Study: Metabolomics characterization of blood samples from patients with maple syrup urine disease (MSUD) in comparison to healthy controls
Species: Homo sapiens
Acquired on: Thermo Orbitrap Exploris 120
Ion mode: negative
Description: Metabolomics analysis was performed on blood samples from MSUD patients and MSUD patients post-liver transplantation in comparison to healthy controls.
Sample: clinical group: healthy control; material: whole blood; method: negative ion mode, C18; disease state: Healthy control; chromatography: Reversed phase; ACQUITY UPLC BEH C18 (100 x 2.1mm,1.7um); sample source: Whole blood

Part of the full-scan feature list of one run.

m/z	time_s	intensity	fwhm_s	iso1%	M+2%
321.057	219	6.2e4	3	-	-
204.054	219	6.2e4	4	-	-
306.045	219	6.5e5	3	-	-
276.054	219	5.0e5	4	-	-
260.045	219	5.0e5	3	-	-
216.038	219	4.4e5	4	-	-
305.049	219	4.3e5	3	-	-
119.033	219	4.0e5	5	-	-
307.041	219	3.6e5	3	-	-
277.050	219	2.9e5	4	-	-
194.030	219	2.9e5	3	-	-
161.936	219	2.7e5	26	21	-
103.024	219	2.6e5	6	-	-
191.071	219	2.0e5	4	-	-
118.036	219	1.9e5	5	-	-
165.038	219	1.9e5	5	-	-
304.052	219	1.8e5	3	-	-
320.061	219	1.0e5	3	-	-
216.054	219	1.0e5	4	-	-
244.955	219	9.4e4	4	-	-
193.034	219	9.0e4	4	-	-
259.049	219	8.5e4	3	-	-
189.019	219	8.1e4	5	-	-
162.934	219	7.9e4	9	-	-
245.049	219	7.7e4	3	-	-
107.021	219	7.0e4	5	-	-
222.025	219	6.0e4	3	-	-
215.042	219	5.7e4	3	-	-
188.023	219	5.4e4	4	-	-
303.056	219	5.2e4	2	-	-
204.942	219	4.2e5	24	-	-
524.300	219	2.6e5	4	36	-
176.020	219	1.8e5	4	22	90
220.035	219	8.1e4	4	-	-
209.042	219	6.7e4	7	-	-
158.049	219	5.9e4	3	-	-
147.947	219	5.7e4	15	-	-
179.015	219	2.1e5	4	-	-
177.016	219	1.7e5	4	-	-
142.925	219	1.7e5	20	-	-
264.034	219	1.6e5	3	30	-
145.029	219	1.4e5	11	-	-
190.075	219	1.3e5	4	-	-
618.799	219	9.5e4	3	-	-
205.050	219	9.1e4	4	-	-
238.037	219	8.2e4	4	-	-
153.016	219	7.7e4	8	-	-
264.042	219	6.3e4	3	-	-
288.035	219	6.2e4	3	-	-
638.331	219	5.7e4	3	-	-
545.277	219	5.6e4	4	57	-
220.027	220	6.3e5	4	10	-
221.023	220	4.7e5	4	-	-
233.043	220	4.5e5	6	-	-
203.946	220	2.1e5	23	-	-
117.019	220	1.7e5	5	-	-
589.787	220	1.5e5	4	52	-
176.059	220	1.5e5	5	-	-
306.077	220	1.4e5	4	-	-
609.248	220	1.2e5	3	104	-
150.023	220	1.1e5	8	-	-
265.030	220	1.1e5	3	-	-
235.039	220	8.8e4	4	-	-
144.033	220	8.7e4	4	-	-
152.986	220	6.9e4	4	-	-
230.054	220	6.9e4	6	-	-
506.247	220	6.8e4	4	71	-
559.794	220	6.3e4	3	-	-
558.285	220	5.8e4	2	59	-
197.022	220	5.8e4	5	-	-
196.025	220	5.7e4	27	-	-
566.282	220	5.3e4	4	-	-
537.280	220	5.3e4	3	-	-
78.919	220	7.2e5	1	-	-
581.288	220	6.1e5	4	67	-
260.874	220	3.1e5	3	-	-
234.042	220	1.0e5	5	-	-
282.856	220	6.8e4	3	-	-
580.280	220	5.5e4	4	-	-
276.847	220	5.2e4	4	-	-
232.047	220	6.1e5	6	-	-
231.050	220	3.4e5	6	-	-
595.303	220	1.2e5	3	59	-
594.296	220	1.0e5	3	61	-
193.031	220	1.0e5	5	-	-
573.290	220	9.7e4	3	-	-
593.288	220	7.7e4	3	76	-
567.290	220	7.5e4	3	62	-
619.299	220	7.1e4	3	47	-
610.290	220	6.9e4	4	69	-
208.046	220	6.6e4	5	-	-
243.958	220	6.1e4	4	-	-
230.939	220	5.3e4	12	-	-
482.255	221	2.8e5	4	66	-
597.283	221	1.2e5	4	51	-
598.290	221	1.1e5	3	-	-
358.841	221	1.0e5	2	-	-
559.293	221	9.9e4	3	41	-
551.295	221	8.6e4	3	65	-
602.293	221	7.6e4	4	66	-
